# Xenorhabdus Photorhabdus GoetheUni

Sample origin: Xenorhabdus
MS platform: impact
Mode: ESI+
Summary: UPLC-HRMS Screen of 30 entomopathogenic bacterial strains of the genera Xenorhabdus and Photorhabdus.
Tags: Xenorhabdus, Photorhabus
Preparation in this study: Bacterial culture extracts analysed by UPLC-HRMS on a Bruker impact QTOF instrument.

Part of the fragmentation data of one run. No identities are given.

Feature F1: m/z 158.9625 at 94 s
BEGIN PEAKS
103.0540 ... 510
105.0683 ... 670
110.9777 ... 340
111.0871 ... 406
114.0863 ... 359
114.9767 ... 331
115.0520 ... 6279
116.0588 ... 1058
117.0549 ... 2303
117.0681 ... 2341
118.0603 ... 623
118.9404 ... 652
124.9649 ... 463
126.0490 ... 397
127.0526 ... 1803
128.0493 ... 491
128.9374 ... 349
128.9508 ... 340
129.0676 ... 340
130.0634 ... 406
142.0625 ... 878
143.0714 ... 5269
144.0455 ... 387
144.0794 ... 10000
145.0817 ... 1407
145.0993 ... 397
145.9601 ... 293
155.0583 ... 1426
END PEAKS

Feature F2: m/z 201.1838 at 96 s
BEGIN PEAKS
95.0488 ... 475
95.0822 ... 509
95.9750 ... 420
96.0426 ... 330
97.9666 ... 8237
98.9686 ... 805
100.9298 ... 764
100.9678 ... 681
103.0521 ... 1858
105.0680 ... 10000
113.9612 ... 1425
115.9779 ... 544
117.0560 ... 413
118.0616 ... 440
118.9409 ... 853
122.0950 ... 454
124.1125 ... 461
127.0831 ... 888
128.9352 ... 1088
128.9519 ... 681
130.0614 ... 681
135.9515 ... 440
141.9568 ... 2588
142.0668 ... 372
143.0712 ... 468
144.9576 ... 475
155.0791 ... 668
156.1076 ... 337
END PEAKS

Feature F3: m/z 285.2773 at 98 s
BEGIN PEAKS
95.0596 ... 1135
95.0840 ... 972
97.0620 ... 442
97.0996 ... 938
98.0948 ... 394
103.0496 ... 482
105.0691 ... 482
107.0831 ... 917
110.0692 ... 10000
111.0732 ... 714
111.1141 ... 401
115.0526 ... 727
115.0716 ... 381
117.0894 ... 421
120.0795 ... 3655
121.0999 ... 381
125.0949 ... 611
144.0800 ... 1854
155.0620 ... 394
166.0612 ... 999
185.0534 ... 387
212.1183 ... 2642
220.0926 ... 387
221.0886 ... 448
257.1394 ... 1766
257.2435 ... 462
268.1052 ... 455
282.2759 ... 408
END PEAKS

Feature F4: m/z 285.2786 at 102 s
BEGIN PEAKS
95.0585 ... 674
95.0833 ... 1840
97.0642 ... 1812
97.0983 ... 1630
103.0545 ... 688
103.0725 ... 969
105.0301 ... 983
109.0964 ... 688
110.0690 ... 10000
111.0729 ... 913
115.0562 ... 632
120.0784 ... 1980
121.0833 ... 745
121.0996 ... 1882
129.0012 ... 913
131.0466 ... 787
144.0798 ... 4185
160.0739 ... 997
179.0800 ... 1011
186.9998 ... 1110
202.1186 ... 674
212.1188 ... 3779
213.1215 ... 703
216.1496 ... 646
220.0874 ... 745
238.0905 ... 674
269.1163 ... 674
282.1123 ... 759
END PEAKS

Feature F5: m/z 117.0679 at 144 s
BEGIN PEAKS
96.9949 ... 239
113.0387 ... 231
113.1055 ... 454
115.0528 ... 10000
END PEAKS

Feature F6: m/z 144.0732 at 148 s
BEGIN PEAKS
102.0443 ... 351
103.0521 ... 639
115.0526 ... 10000
116.0579 ... 1357
117.0562 ... 5949
117.0671 ... 4492
118.0616 ... 703
126.0451 ... 265
127.0527 ... 1292
128.0490 ... 1047
129.0542 ... 350
141.0557 ... 215
142.0636 ... 1612
END PEAKS

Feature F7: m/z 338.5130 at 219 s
BEGIN PEAKS
104.0506 ... 1122
110.0696 ... 5392
111.0731 ... 468
115.0850 ... 688
120.0798 ... 994
129.1005 ... 2652
130.0853 ... 1516
147.1119 ... 2835
155.0905 ... 539
170.0815 ... 575
184.1078 ... 1093
188.0911 ... 600
203.1146 ... 507
217.1333 ... 1864
226.1277 ... 2713
226.1551 ... 1142
240.1253 ... 2970
244.1655 ... 10000
245.1300 ... 1037
245.1493 ... 1063
245.1670 ... 1177
247.1338 ... 452
248.1502 ... 851
266.1606 ... 1374
274.1530 ... 1741
298.1543 ... 1763
312.1531 ... 1660
313.1865 ... 520
END PEAKS

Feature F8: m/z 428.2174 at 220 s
BEGIN PEAKS
101.0685 ... 947
110.0692 ... 637
183.1490 ... 723
188.0902 ... 388
199.1064 ... 420
217.1184 ... 4573
218.1243 ... 410
266.1242 ... 352
269.1064 ... 1222
296.1602 ... 669
302.1429 ... 641
314.1723 ... 2297
314.8311 ... 640
315.1684 ... 516
324.6580 ... 991
356.1819 ... 1064
363.1783 ... 479
366.1741 ... 706
380.1723 ... 6064
380.6731 ... 2598
381.1726 ... 887
397.1635 ... 553
407.2111 ... 505
419.7252 ... 405
422.2143 ... 10000
422.8817 ... 2507
423.2160 ... 1035
428.2165 ... 823
END PEAKS

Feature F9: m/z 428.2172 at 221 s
BEGIN PEAKS
101.0689 ... 556
104.0514 ... 536
183.1496 ... 629
199.1073 ... 467
217.1177 ... 4658
218.1209 ... 514
269.1069 ... 1229
296.1601 ... 1312
302.1461 ... 703
314.1706 ... 2905
314.8326 ... 515
315.1710 ... 390
316.1425 ... 559
324.1631 ... 391
324.6536 ... 714
325.1585 ... 445
356.1798 ... 1361
356.8493 ... 385
363.1776 ... 366
366.1756 ... 558
380.1713 ... 5493
380.6725 ... 2188
381.1731 ... 867
397.1652 ... 670
422.2140 ... 10000
422.8812 ... 3269
423.2148 ... 1132
428.2169 ... 1116
END PEAKS

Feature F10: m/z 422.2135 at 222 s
BEGIN PEAKS
110.0673 ... 812
127.1450 ... 1965
129.0981 ... 2222
149.0215 ... 10000
150.0257 ... 908
185.0785 ... 2715
217.1166 ... 1816
229.1194 ... 812
252.1708 ... 844
257.2479 ... 1945
262.1175 ... 780
268.1088 ... 1068
277.1398 ... 759
293.1680 ... 748
301.1061 ... 994
338.1888 ... 961
339.1970 ... 1549
344.8530 ... 823
371.6878 ... 854
381.2101 ... 887
409.2200 ... 833
410.2271 ... 1025
415.1884 ... 961
416.2262 ... 1196
417.2280 ... 1186
418.7351 ... 769
420.1767 ... 790
422.2085 ... 1335
END PEAKS

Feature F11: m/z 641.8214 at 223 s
BEGIN PEAKS
118.0835 ... 404
183.1458 ... 461
195.1122 ... 397
217.1176 ... 1567
226.1171 ... 376
235.1201 ... 617
245.1133 ... 454
266.1225 ... 872
269.1057 ... 1398
297.1265 ... 504
314.1705 ... 8965
315.1685 ... 1815
363.1746 ... 638
380.1718 ... 936
397.1631 ... 1241
405.1024 ... 418
428.6962 ... 645
471.2468 ... 638
476.2662 ... 596
485.2397 ... 1305
485.7447 ... 929
525.2525 ... 440
533.7659 ... 1227
534.7676 ... 617
553.4128 ... 447
573.3094 ... 695
576.3004 ... 695
641.8244 ... 10000
END PEAKS

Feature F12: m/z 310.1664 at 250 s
BEGIN PEAKS
101.1062 ... 479
104.0511 ... 7505
106.0465 ... 466
116.0692 ... 745
120.0793 ... 1879
129.1007 ... 2346
130.0485 ... 466
130.0852 ... 1113
144.0811 ... 562
147.1119 ... 3279
155.1160 ... 564
156.0757 ... 304
183.1500 ... 306
197.1287 ... 326
199.1147 ... 517
201.1239 ... 681
217.1331 ... 3662
218.1351 ... 521
226.1543 ... 1077
227.1391 ... 315
244.1283 ... 323
244.1654 ... 10000
245.1308 ... 1141
245.1496 ... 864
245.1688 ... 1215
251.1207 ... 949
279.1130 ... 690
286.1650 ... 362
END PEAKS

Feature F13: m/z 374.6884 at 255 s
BEGIN PEAKS
101.1052 ... 300
102.0533 ... 987
104.0513 ... 1204
110.0695 ... 239
120.0790 ... 632
122.0590 ... 271
129.1011 ... 1127
130.0852 ... 786
140.0698 ... 351
147.1118 ... 1930
148.1149 ... 253
167.0814 ... 6553
168.0850 ... 654
185.0916 ... 3459
186.0957 ... 441
215.0840 ... 1142
217.1331 ... 2527
218.1366 ... 318
226.1550 ... 1035
233.0953 ... 3618
234.0974 ... 355
243.0793 ... 627
244.1655 ... 10000
245.1287 ... 1073
245.1483 ... 1125
245.1684 ... 1420
261.0902 ... 322
340.1325 ... 429
END PEAKS

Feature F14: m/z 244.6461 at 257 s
BEGIN PEAKS
95.0825 ... 1076
98.0592 ... 1324
99.0787 ... 773
103.0530 ... 1724
103.0750 ... 814
105.0684 ... 10000
106.0458 ... 883
106.0705 ... 7422
107.0727 ... 911
110.0697 ... 2014
112.0861 ... 966
120.0793 ... 4705
136.0746 ... 759
144.0784 ... 1255
147.0768 ... 938
153.0643 ... 883
154.0730 ... 1572
155.0780 ... 911
158.0635 ... 1007
170.0562 ... 1145
181.0780 ... 1669
182.0765 ... 980
184.0940 ... 828
195.0914 ... 1862
201.1846 ... 1517
217.1301 ... 842
223.0839 ... 1186
241.0958 ... 786
END PEAKS

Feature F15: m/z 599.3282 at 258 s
BEGIN PEAKS
112.0857 ... 318
129.1015 ... 290
141.1004 ... 535
152.0798 ... 250
153.1006 ... 210
155.0799 ... 338
181.0974 ... 426
183.1235 ... 925
185.1653 ... 529
195.1218 ... 245
213.1597 ... 253
217.1197 ... 769
223.1187 ... 819
230.1131 ... 206
231.1191 ... 193
244.1306 ... 343
245.1288 ... 290
314.1705 ... 579
320.1731 ... 434
341.1789 ... 202
397.2263 ... 229
439.2443 ... 1383
440.2492 ... 226
484.2668 ... 235
502.2741 ... 379
540.2802 ... 195
582.3059 ... 226
599.3301 ... 10000
END PEAKS

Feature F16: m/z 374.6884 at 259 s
BEGIN PEAKS
101.1048 ... 272
102.0534 ... 972
104.0510 ... 1193
116.0687 ... 251
120.0792 ... 497
122.0588 ... 385
129.1008 ... 964
130.0852 ... 518
140.0692 ... 321
147.1114 ... 2059
167.0815 ... 7354
168.0851 ... 670
185.0917 ... 3638
186.0938 ... 208
215.0844 ... 1335
217.1330 ... 2136
218.1352 ... 337
226.1553 ... 966
233.0951 ... 3838
234.0976 ... 349
243.0792 ... 686
244.1654 ... 10000
245.1293 ... 1044
245.1494 ... 1514
245.1674 ... 1328
261.0897 ... 359
340.1324 ... 503
END PEAKS

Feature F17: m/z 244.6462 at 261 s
BEGIN PEAKS
98.0579 ... 1709
103.0528 ... 1659
105.0682 ... 963
106.0712 ... 720
112.0250 ... 434
120.0793 ... 8472
121.0821 ... 933
125.0697 ... 531
126.0423 ... 266
126.0782 ... 336
131.0474 ... 510
137.0695 ... 614
144.0802 ... 204
148.0736 ... 403
153.0652 ... 1420
154.0725 ... 10000
155.0758 ... 858
172.1124 ... 1343
173.1147 ... 250
217.1324 ... 851
END PEAKS

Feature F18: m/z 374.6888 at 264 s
BEGIN PEAKS
101.1050 ... 310
102.0534 ... 1182
104.0510 ... 1097
120.0795 ... 435
122.0582 ... 257
129.1009 ... 995
130.0842 ... 604
140.0695 ... 256
147.1117 ... 1957
167.0814 ... 7310
168.0848 ... 639
185.0917 ... 3799
186.0951 ... 351
215.0846 ... 1090
217.1331 ... 2400
218.1367 ... 284
226.1550 ... 1061
233.0956 ... 3608
234.0980 ... 320
243.0796 ... 619
244.1652 ... 10000
245.1314 ... 923
245.1482 ... 1423
245.1678 ... 1208
261.0904 ... 494
340.1324 ... 429
END PEAKS

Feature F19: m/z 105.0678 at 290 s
BEGIN PEAKS
95.0467 ... 3711
102.0432 ... 961
103.0523 ... 10000
105.0683 ... 4453
END PEAKS

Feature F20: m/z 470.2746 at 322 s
BEGIN PEAKS
116.0689 ... 427
120.0791 ... 300
127.0853 ... 264
155.0807 ... 207
213.1227 ... 201
215.1391 ... 302
217.1332 ... 1274
229.1543 ... 10000
230.1576 ... 909
245.1284 ... 839
342.2036 ... 520
342.7050 ... 220
356.2001 ... 281
376.2220 ... 807
377.2232 ... 219
390.7301 ... 234
404.7263 ... 994
405.2295 ... 420
470.2741 ... 2720
END PEAKS

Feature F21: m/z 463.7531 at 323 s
BEGIN PEAKS
116.0690 ... 1470
120.0797 ... 1238
126.0524 ... 386
147.0744 ... 618
148.0602 ... 566
155.0810 ... 420
169.1333 ... 729
185.1655 ... 525
197.1282 ... 2101
199.1084 ... 450
209.0917 ... 446
227.1021 ... 953
229.1561 ... 1056
244.1290 ... 559
245.1134 ... 10000
246.1153 ... 1282
247.1167 ... 497
251.1503 ... 476
263.1354 ... 484
342.1816 ... 548
344.1784 ... 378
359.2032 ... 412
366.2783 ... 1002
427.2702 ... 412
441.2491 ... 816
442.2521 ... 391
453.2149 ... 386
455.2624 ... 1010
END PEAKS

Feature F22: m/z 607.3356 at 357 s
BEGIN PEAKS
116.0691 ... 1044
120.0792 ... 408
129.1006 ... 349
133.0595 ... 461
136.0742 ... 1653
155.0798 ... 1221
183.1482 ... 1619
185.1649 ... 1538
211.1428 ... 508
213.0872 ... 1035
213.1616 ... 1241
217.1336 ... 1831
229.1532 ... 504
230.1132 ... 10000
231.1158 ... 1122
245.1272 ... 1032
252.1350 ... 724
261.1218 ... 414
263.1385 ... 354
326.2057 ... 817
337.2225 ... 1685
338.2289 ... 473
365.2176 ... 1570
399.2012 ... 363
408.1927 ... 372
524.2936 ... 352
594.3260 ... 630
595.3300 ... 399
END PEAKS

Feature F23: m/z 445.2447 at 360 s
BEGIN PEAKS
120.0793 ... 459
127.0854 ... 533
136.0745 ... 9277
137.0778 ... 737
155.0804 ... 2239
217.1329 ... 3071
218.1364 ... 429
229.1545 ... 9961
230.1577 ... 1077
235.1437 ... 10000
236.1467 ... 1306
245.1280 ... 3633
246.1322 ... 620
252.1336 ... 475
263.1386 ... 4592
264.1416 ... 699
286.1760 ... 2498
287.1781 ... 390
302.1513 ... 433
314.1790 ... 1185
314.6813 ... 477
337.2221 ... 426
360.1914 ... 1017
379.6974 ... 479
383.2285 ... 9316
384.2318 ... 1819
399.2027 ... 4612
400.2055 ... 948
END PEAKS

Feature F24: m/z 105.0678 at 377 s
BEGIN PEAKS
95.0474 ... 4773
102.9628 ... 996
102.9865 ... 374
103.0534 ... 10000
105.0701 ... 4441
END PEAKS

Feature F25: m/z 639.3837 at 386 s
BEGIN PEAKS
116.0676 ... 2314
120.0789 ... 2883
132.1003 ... 2598
136.0751 ... 2314
169.1344 ... 3625
183.1490 ... 3887
186.0900 ... 2184
188.0943 ... 2664
197.1280 ... 1943
201.1224 ... 2271
211.1412 ... 3384
212.1401 ... 2271
215.1400 ... 3843
217.1300 ... 2598
229.1538 ... 10000
230.1158 ... 1943
230.1593 ... 2467
244.1296 ... 6548
245.1262 ... 3516
256.1532 ... 3625
273.1788 ... 2991
294.1821 ... 1965
317.1304 ... 2402
326.2051 ... 6680
327.2065 ... 2009
342.1821 ... 2402
360.1931 ... 2861
467.2626 ... 2314
END PEAKS

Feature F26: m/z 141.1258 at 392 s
BEGIN PEAKS
95.0464 ... 1666
97.0745 ... 1990
98.0941 ... 4248
100.0742 ... 1827
102.9660 ... 1398
103.0524 ... 1237
108.9496 ... 1827
112.0833 ... 2312
114.9630 ... 484
114.9888 ... 806
115.0525 ... 7905
115.9660 ... 699
116.0606 ... 699
117.0552 ... 10000
117.0682 ... 3601
118.0553 ... 1075
120.0419 ... 9678
121.0177 ... 1022
121.0525 ... 1666
127.0544 ... 3171
128.0481 ... 3655
137.0531 ... 2043
139.0594 ... 2366
END PEAKS

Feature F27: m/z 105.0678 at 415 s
BEGIN PEAKS
95.0470 ... 4094
102.0449 ... 512
103.0525 ... 10000
105.0680 ... 5737
END PEAKS

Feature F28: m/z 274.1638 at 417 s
BEGIN PEAKS
117.9764 ... 678
129.0103 ... 296
143.9559 ... 1053
144.9878 ... 663
156.9646 ... 323
169.9727 ... 321
170.9681 ... 723
171.9751 ... 422
172.9836 ... 10000
173.9853 ... 680
174.9798 ... 1094
182.9677 ... 759
196.9833 ... 353
197.9913 ... 897
198.9973 ... 226
210.9990 ... 223
253.0462 ... 1177
254.0478 ... 239
END PEAKS

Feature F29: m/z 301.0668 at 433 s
BEGIN PEAKS
95.0834 ... 4055
96.0864 ... 210
141.0109 ... 1428
143.9560 ... 291
170.9678 ... 660
171.9758 ... 10000
172.9796 ... 668
173.9716 ... 1108
188.9785 ... 3381
190.9739 ... 381
END PEAKS

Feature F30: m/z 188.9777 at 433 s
BEGIN PEAKS
97.9662 ... 570
98.9545 ... 417
100.9294 ... 269
103.0513 ... 2302
105.0415 ... 377
105.0681 ... 10000
106.0713 ... 602
111.9829 ... 480
115.9604 ... 561
116.9269 ... 233
118.9417 ... 709
121.9672 ... 256
122.0938 ... 224
126.9626 ... 301
128.9362 ... 786
128.9626 ... 296
130.0645 ... 274
130.9357 ... 215
132.0161 ... 229
135.0398 ... 211
136.9484 ... 480
141.0114 ... 292
142.0158 ... 355
143.9781 ... 274
144.9202 ... 224
145.9759 ... 215
171.9749 ... 3293
172.9757 ... 435
END PEAKS
